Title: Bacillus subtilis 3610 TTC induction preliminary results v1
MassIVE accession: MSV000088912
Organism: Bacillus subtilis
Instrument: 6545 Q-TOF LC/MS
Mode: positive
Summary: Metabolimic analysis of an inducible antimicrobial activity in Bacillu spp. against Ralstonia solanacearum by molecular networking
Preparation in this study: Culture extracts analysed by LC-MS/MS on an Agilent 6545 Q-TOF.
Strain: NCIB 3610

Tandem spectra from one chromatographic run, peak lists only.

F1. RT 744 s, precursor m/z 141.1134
dominant (over 70%): 50.3780; 89.4750; 141.1115. major (30 to 70%): 59.7224; 73.9031; 88.5552; 132.2477.

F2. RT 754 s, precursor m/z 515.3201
dominant (over 70%): 515.3199. minor (10 to 30%): 50.9073; 50.9122; 68.8856; 98.8768; 111.1158; 126.1497; 126.1610; 134.9829; 134.9896; 146.9371; 191.1771; 303.6768; 428.7046; 440.7811. trace (up to 10%): 106.0809; 110.0869; 162.1786; 196.1991; 264.0098; 428.7274; 440.8192.

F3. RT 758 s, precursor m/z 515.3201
dominant (over 70%): 515.3243. major (30 to 70%): 64.9267; 80.9407; 95.0500; 121.0504; 151.1121; 159.0796; 264.2397; 284.3354; 295.0631; 328.2195; 333.1820; 335.2921; 355.2858; 364.3098; 367.1317; 421.2334; 421.2557; 459.2967; 473.3954; 482.3195; 489.7626.

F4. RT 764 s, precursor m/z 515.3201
dominant (over 70%): 515.3176. trace (up to 10%): 223.2806; 260.2469; 297.2964; 308.8539; 351.2402; 428.3932; 438.4953; 438.5164.

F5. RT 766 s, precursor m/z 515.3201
dominant (over 70%): 515.3185. minor (10 to 30%): 171.8972; 171.9168; 227.7508; 284.3297. trace (up to 10%): 60.0607; 67.0605; 120.1530; 154.1157; 155.0177; 158.8584; 171.9056; 189.0342; 215.1134; 243.2878; 310.8021; 310.8192; 409.9831; 428.7155; 428.7469; 428.7901; 435.9968.

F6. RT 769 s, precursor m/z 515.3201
dominant (over 70%): 515.3190. minor (10 to 30%): 123.0307; 255.8838; 298.8438. trace (up to 10%): 104.0611; 109.9178; 113.1162; 143.0180; 150.1665; 163.8888; 169.1561; 207.2272; 207.8242; 214.0948; 233.2336; 255.9015; 256.1936; 256.2082; 262.1195; 357.7520; 357.7674; 500.0932.

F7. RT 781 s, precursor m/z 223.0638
dominant (over 70%): 73.0285; 73.0460; 205.1113; 207.0334. major (30 to 70%): 86.9366; 93.0102; 93.0162; 121.0268; 169.0347; 209.0145. minor (10 to 30%): 86.9446; 92.9411; 152.0752; 155.0962.

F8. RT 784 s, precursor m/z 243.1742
dominant (over 70%): 243.1727. minor (10 to 30%): 56.9070; 96.8645; 176.1361; 180.8758; 195.1083; 213.0490. trace (up to 10%): 53.9835; 78.9949; 80.0920; 96.8771; 151.0525; 180.8863; 213.0671.

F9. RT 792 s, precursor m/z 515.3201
dominant (over 70%): 515.3206. minor (10 to 30%): 149.0225; 174.2161; 306.9719; 351.9652. trace (up to 10%): 54.9856; 100.9318; 121.1030; 125.0766; 125.0854; 131.0414; 131.0519; 247.8060; 260.1163; 260.1310; 297.6893; 330.9058; 343.7022; 365.1407; 478.3509; 504.8836; 509.4816.

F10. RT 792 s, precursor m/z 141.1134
dominant (over 70%): 85.0772. major (30 to 70%): 64.9194; 75.9344; 81.0684; 83.0087; 112.0876; 141.1149. minor (10 to 30%): 51.0555; 58.9316; 64.9259; 75.9446; 81.0770; 83.0161; 84.0273; 85.0848; 103.0430; 112.1004; 118.8986.

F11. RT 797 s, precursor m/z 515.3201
dominant (over 70%): 515.3200. trace (up to 10%): 98.9835; 109.0678; 115.8528; 118.0863; 141.1116; 146.8421; 179.2301; 194.1162; 244.1836; 257.2440; 266.2558; 280.2852; 304.3024; 313.2752; 326.3808; 331.2886; 383.2549; 409.2214; 456.3056; 490.4242; 495.3412.

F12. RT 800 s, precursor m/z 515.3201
dominant (over 70%): 515.3207. major (30 to 70%): 141.1137. minor (10 to 30%): 84.0899; 107.0508; 108.9150; 110.0859; 116.9697; 119.0903; 121.0487; 149.0239; 150.8899; 151.0738; 161.1334; 179.0935; 194.1165; 265.0733; 292.1049; 331.2834; 358.3008; 468.3863; 474.3185; 510.3585.

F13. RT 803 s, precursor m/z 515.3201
dominant (over 70%): 75.8843; 289.7257; 329.2177. major (30 to 70%): 53.9267; 71.1057; 75.8995; 157.9339; 197.1348; 320.7221; 329.2301. minor (10 to 30%): 75.9067; 156.8585; 159.0376; 160.2038; 162.8324; 329.2459.

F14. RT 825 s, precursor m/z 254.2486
dominant (over 70%): 111.1183; 123.1176; 206.9342. major (30 to 70%): 69.8947; 86.8714; 135.8722; 204.8759; 254.2483. minor (10 to 30%): 123.1316; 139.8329; 140.9105; 142.9570; 176.9797; 176.9877; 212.7502.

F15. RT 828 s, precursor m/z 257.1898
dominant (over 70%): 257.1916. major (30 to 70%): 107.0862. minor (10 to 30%): 107.0937; 121.0408; 121.0489; 170.8207; 221.8449; 221.9201; 235.1276; 235.1388; 242.1666. trace (up to 10%): 90.1139; 96.9393; 236.2169; 236.2248.

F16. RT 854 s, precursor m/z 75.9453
dominant (over 70%): 61.2319. major (30 to 70%): 52.3655; 58.3872; 59.2093. minor (10 to 30%): 52.3296; 52.3338; 65.0034.

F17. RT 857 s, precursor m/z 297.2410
dominant (over 70%): 159.9152. major (30 to 70%): 139.9629; 189.9122; 192.8949; 262.7239; 284.2249; 288.7137. minor (10 to 30%): 50.9993; 147.9511; 192.9075; 262.7376.

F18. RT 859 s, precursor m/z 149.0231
dominant (over 70%): 65.0374; 93.0331; 105.0700; 121.0288; 149.0207. major (30 to 70%): 81.0728; 93.0704; 107.0876; 110.0405; 116.9713; 121.0996; 137.9389.

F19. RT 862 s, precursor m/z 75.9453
dominant (over 70%): 52.5296; 72.9753. major (30 to 70%): 52.8455; 63.0627; 69.5605.

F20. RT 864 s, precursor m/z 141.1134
dominant (over 70%): 58.0651. major (30 to 70%): 58.0538; 69.0696; 69.9469; 85.9447; 114.0913.

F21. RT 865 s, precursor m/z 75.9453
dominant (over 70%): 54.8847. major (30 to 70%): 54.8892; 56.6925.

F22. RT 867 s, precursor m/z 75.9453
dominant (over 70%): 57.3638. major (30 to 70%): 57.5318; 60.3038; 66.2419; 67.8243; 69.1533; 69.3044.

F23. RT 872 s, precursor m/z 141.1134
dominant (over 70%): 121.0515; 141.1112. major (30 to 70%): 58.0645; 63.0627; 109.9402; 112.0870; 116.0909.

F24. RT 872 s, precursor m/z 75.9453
dominant (over 70%): 53.2431. major (30 to 70%): 53.2540. minor (10 to 30%): 56.9524; 60.4981; 75.9445.

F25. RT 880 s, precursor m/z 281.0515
dominant (over 70%): 281.0521. major (30 to 70%): 225.0455; 265.0199. minor (10 to 30%): 95.0852; 202.0528. trace (up to 10%): 95.0951; 95.1049; 138.0679; 154.8774; 154.8979; 164.8753; 209.0156; 225.0753; 225.0896; 227.0277; 227.0399; 265.0490; 267.1891; 270.2268.

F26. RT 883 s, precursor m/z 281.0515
dominant (over 70%): 265.0197; 281.0518. major (30 to 70%): 225.0430. minor (10 to 30%): 50.0027; 52.9846; 54.9739; 87.0294; 87.0372; 126.8551; 136.9214; 158.8002; 170.0231; 207.1078; 225.0660; 265.0655. trace (up to 10%): 98.0976; 136.9133; 170.0309; 225.7431.

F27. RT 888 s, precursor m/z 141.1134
dominant (over 70%): 85.0758; 112.0867. major (30 to 70%): 93.0334; 110.9131; 121.0513; 135.0422; 141.1111.

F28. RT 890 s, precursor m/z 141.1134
dominant (over 70%): 141.1151. major (30 to 70%): 58.0663; 80.0501; 85.0760; 121.0510.

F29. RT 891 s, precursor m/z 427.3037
dominant (over 70%): 111.0905; 427.3069. major (30 to 70%): 65.0398. minor (10 to 30%): 57.9358; 72.9433; 109.9770; 152.1044; 152.1124; 205.0859; 230.2271; 244.1708. trace (up to 10%): 57.9440; 77.8770; 98.9988; 109.9835; 111.1170; 230.2134; 367.3342.

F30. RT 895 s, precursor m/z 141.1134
dominant (over 70%): 58.0653. major (30 to 70%): 77.0389; 85.0774; 123.0500; 141.1116.

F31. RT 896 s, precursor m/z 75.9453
dominant (over 70%): 65.0388. major (30 to 70%): 56.6607. minor (10 to 30%): 54.9418; 56.6656; 56.6939; 57.9387; 60.0242; 60.2397.

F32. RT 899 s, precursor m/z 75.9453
dominant (over 70%): 67.0318. major (30 to 70%): 65.1560; 65.1660; 67.0396; 67.9670.

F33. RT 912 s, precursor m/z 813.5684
dominant (over 70%): 813.5688. minor (10 to 30%): 137.1320; 160.0580; 358.1152; 535.2708; 562.4473; 712.6702. trace (up to 10%): 102.9702; 119.0047; 137.1402; 184.9557; 199.9153; 279.2329; 358.1375; 410.2429; 423.8257; 447.2514; 562.4677; 571.3506; 619.4769; 626.8230; 712.6869.

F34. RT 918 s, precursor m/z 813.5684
dominant (over 70%): 813.5630. minor (10 to 30%): 211.1712; 535.2661; 595.4723. trace (up to 10%): 73.9945; 178.0756; 189.8177; 258.7621; 333.8267; 349.8634; 349.8766; 413.3380; 522.4349; 534.9911; 535.0044; 535.2987; 535.5422; 577.5208; 595.5049; 597.4839; 759.5911; 797.1263.

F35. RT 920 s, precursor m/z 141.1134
dominant (over 70%): 85.0762. major (30 to 70%): 141.1131.

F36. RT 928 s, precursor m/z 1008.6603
dominant (over 70%): 922.0112; 1008.6599. minor (10 to 30%): 461.2719; 644.5610; 663.4487; 664.4541; 709.6155; 813.5678; 814.5700; 871.7349; 879.7523; 891.7063; 893.7341; 895.7496; 896.6747; 909.7285; 917.7775; 918.7194; 922.0611; 923.0110; 934.7007; 940.7560.

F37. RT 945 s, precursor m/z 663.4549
dominant (over 70%): 551.3293; 663.4589. major (30 to 70%): 607.3963. minor (10 to 30%): 57.0702; 253.1920; 297.2617; 439.2020; 495.2610; 551.3553; 607.4246; 629.9617. trace (up to 10%): 50.9575; 103.1079; 103.1147; 127.8895; 252.7864; 303.7077; 495.4505; 551.3683; 595.4771; 608.3931; 629.9775.

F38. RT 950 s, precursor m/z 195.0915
dominant (over 70%): 195.0915. minor (10 to 30%): 75.0262; 92.0505.

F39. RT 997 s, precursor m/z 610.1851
dominant (over 70%): 355.0705. minor (10 to 30%): 221.0847; 281.0525; 610.1841. trace (up to 10%): 73.0461; 149.0440; 221.1011; 285.0080; 299.0647; 355.1064; 355.1238; 355.1394; 356.0710; 371.1011; 400.9854; 415.0379; 489.0580; 577.1272.

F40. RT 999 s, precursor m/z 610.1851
dominant (over 70%): 355.0700. major (30 to 70%): 610.1849. minor (10 to 30%): 221.0844; 281.0504. trace (up to 10%): 73.0470; 149.0446; 221.1113; 285.0089; 338.3440; 355.1061; 355.1235; 356.0719; 371.1016; 400.9851; 406.3312; 415.0364; 489.0556; 520.4371; 577.1265; 578.1277.

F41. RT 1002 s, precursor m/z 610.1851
dominant (over 70%): 355.0709. major (30 to 70%): 610.1865. minor (10 to 30%): 221.0849; 281.0512. trace (up to 10%): 73.0470; 149.0451; 221.1134; 281.0659; 281.0824; 285.0106; 299.0612; 355.1086; 356.0726; 371.0999; 400.9831; 415.0363; 489.0565; 520.4382; 521.4434; 577.1265.

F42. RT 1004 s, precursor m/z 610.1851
dominant (over 70%): 355.0706. major (30 to 70%): 610.1852. minor (10 to 30%): 221.0848; 281.0517. trace (up to 10%): 73.0472; 149.0451; 221.1124; 239.0953; 285.0107; 299.0593; 338.3415; 355.1046; 356.0706; 371.1008; 400.9859; 415.0388; 489.0557; 520.4373; 577.1263.

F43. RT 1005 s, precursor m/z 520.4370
dominant (over 70%): 355.0715. major (30 to 70%): 177.0552. minor (10 to 30%): 221.0843; 281.0513; 355.0908. trace (up to 10%): 57.0711; 73.0459; 149.0474; 177.0777; 177.0910; 205.1211; 233.1168; 283.0317; 285.0078; 309.2781; 344.9761; 355.1090; 355.1267; 371.0980; 415.0373; 489.0547; 520.4382.

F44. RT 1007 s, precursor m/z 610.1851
dominant (over 70%): 355.0704. major (30 to 70%): 610.1853. minor (10 to 30%): 221.0847; 281.0514. trace (up to 10%): 73.0474; 149.0453; 221.0983; 281.0659; 285.0105; 299.0621; 356.0696; 371.0995; 400.9843; 415.0379; 489.0555; 520.4367; 577.1256.

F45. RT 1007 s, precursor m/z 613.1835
dominant (over 70%): 355.0698. major (30 to 70%): 610.1855. minor (10 to 30%): 221.0851; 281.0533; 355.1049; 356.0725; 357.0683; 358.0696; 613.1854. trace (up to 10%): 73.0465; 149.0459; 221.0986; 222.0847; 223.0809; 225.0417; 283.0471; 285.0086; 355.1240; 371.1036; 415.0374; 416.0316; 580.1271.

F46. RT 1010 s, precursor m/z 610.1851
dominant (over 70%): 355.0701. major (30 to 70%): 610.1849. minor (10 to 30%): 221.0848; 281.0522. trace (up to 10%): 73.0469; 149.0450; 221.1135; 285.0098; 299.0625; 355.1051; 355.1206; 356.0729; 371.1027; 400.9831; 415.0359; 489.0540; 577.1254.

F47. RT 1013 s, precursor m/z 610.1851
dominant (over 70%): 355.0707. major (30 to 70%): 610.1854. minor (10 to 30%): 221.0849; 281.0518. trace (up to 10%): 73.0472; 149.0453; 221.1123; 285.0097; 355.1058; 356.0712; 371.1015; 400.9854; 415.0375; 489.0556; 577.1265.

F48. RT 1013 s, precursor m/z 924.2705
dominant (over 70%): 355.0707. major (30 to 70%): 371.1025; 610.1851. minor (10 to 30%): 221.0846; 281.0511; 355.0892; 429.0897; 445.1208; 924.2728. trace (up to 10%): 73.0473; 223.0629; 285.0093; 297.0830; 355.1071; 355.1233; 415.0380; 446.1226; 489.0578; 503.1115; 519.1372; 577.1282; 889.2303.

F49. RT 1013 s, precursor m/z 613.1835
dominant (over 70%): 355.0710; 356.0695; 357.0695; 358.0682; 371.1026; 613.1833. major (30 to 70%): 221.0854; 429.0885; 445.1222. minor (10 to 30%): 73.0470; 149.0448; 223.0852; 281.0508; 284.0554; 356.0888; 358.0916; 371.1248; 372.1017; 418.0453; 445.1485; 519.1367; 610.1804.

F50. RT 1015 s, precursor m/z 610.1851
dominant (over 70%): 355.0705. major (30 to 70%): 610.1844. minor (10 to 30%): 221.0848; 281.0508. trace (up to 10%): 73.0471; 149.0439; 221.1024; 281.0728; 285.0098; 355.1060; 356.0705; 371.1009; 400.9841; 415.0366; 489.0566; 577.1263.

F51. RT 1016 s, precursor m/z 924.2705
dominant (over 70%): 355.0704; 371.1016. major (30 to 70%): 429.0884; 445.1203. minor (10 to 30%): 221.0843; 281.0511; 610.1843; 924.2695. trace (up to 10%): 149.0437; 223.0640; 285.0087; 297.0832; 341.0159; 371.1332; 429.1284; 445.1591; 489.0591; 503.1066; 519.1384; 577.1245; 610.2304; 889.2322.

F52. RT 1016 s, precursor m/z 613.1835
dominant (over 70%): 371.1023. major (30 to 70%): 355.0691; 356.0711; 357.0674; 358.0682; 429.0889; 445.1195; 613.1857. minor (10 to 30%): 73.0473; 221.0848; 223.0812; 281.0509; 371.1178; 503.1080; 519.1395. trace (up to 10%): 222.0850; 282.0528; 297.0803; 355.0913; 356.0924; 371.1377; 580.1263.

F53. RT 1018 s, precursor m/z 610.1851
dominant (over 70%): 355.0706. major (30 to 70%): 610.1854. minor (10 to 30%): 221.0848; 281.0524. trace (up to 10%): 73.0470; 149.0450; 221.1113; 285.0090; 355.1040; 355.1234; 356.0713; 371.1017; 400.9849; 415.0375; 489.0544; 577.1274.

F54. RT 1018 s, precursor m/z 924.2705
dominant (over 70%): 355.0706; 371.1020. major (30 to 70%): 429.0895; 445.1205; 610.1860. minor (10 to 30%): 221.0854; 223.0644; 281.0509; 503.1084; 519.1402; 889.2368; 924.2690. trace (up to 10%): 73.0468; 149.0452; 297.0827; 372.1036; 415.0364; 429.1228; 445.1595; 577.1262; 593.1577; 610.2310.

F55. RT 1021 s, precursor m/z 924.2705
dominant (over 70%): 355.0696; 371.1025. major (30 to 70%): 429.0888; 445.1204. minor (10 to 30%): 149.0459; 221.0842; 281.0522; 355.0866; 355.1052; 610.1830; 889.2299; 924.2716. trace (up to 10%): 223.0635; 297.0831; 341.0152; 415.0387; 429.1094; 445.1422; 445.1611; 503.1095; 519.1420; 577.1254.

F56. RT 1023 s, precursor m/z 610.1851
dominant (over 70%): 355.0700. major (30 to 70%): 610.1833. minor (10 to 30%): 221.0847; 281.0513. trace (up to 10%): 73.0465; 149.0446; 221.1119; 285.0092; 356.0719; 371.1021; 400.9850; 415.0371; 489.0550; 577.1285.

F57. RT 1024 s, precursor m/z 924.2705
dominant (over 70%): 355.0711; 371.1014. major (30 to 70%): 429.0887; 445.1199. minor (10 to 30%): 221.0845; 281.0515; 503.1099; 519.1374; 610.1860; 924.2694. trace (up to 10%): 73.0466; 149.0441; 223.0652; 295.1053; 297.0846; 341.0191; 355.1087; 371.1375; 415.0366; 429.1189; 445.1597; 889.2299.

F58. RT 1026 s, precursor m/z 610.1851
dominant (over 70%): 355.0704. major (30 to 70%): 221.0842; 610.1846. minor (10 to 30%): 73.0471; 281.0518; 355.1049. trace (up to 10%): 149.0446; 221.0987; 221.1116; 239.0942; 285.0103; 299.0620; 355.1223; 355.1431; 356.0699; 371.1016; 400.9865; 415.0377; 489.0558; 577.1301.

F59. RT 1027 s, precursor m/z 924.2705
dominant (over 70%): 355.0709; 371.1017. major (30 to 70%): 429.0893; 445.1198. minor (10 to 30%): 221.0835; 281.0503; 297.0834; 355.0924; 371.1167; 610.1857; 924.2711. trace (up to 10%): 149.0451; 223.0646; 299.0619; 355.1075; 371.1385; 429.1103; 429.1297; 489.0557; 503.1074; 519.1405; 889.2303.

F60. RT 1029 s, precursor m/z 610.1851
dominant (over 70%): 355.0701. major (30 to 70%): 610.1838. minor (10 to 30%): 73.0470; 221.0835; 281.0517. trace (up to 10%): 149.0447; 285.0091; 299.0655; 338.3410; 355.1060; 356.0686; 371.0975; 400.9857; 415.0361; 489.0541; 577.1222.
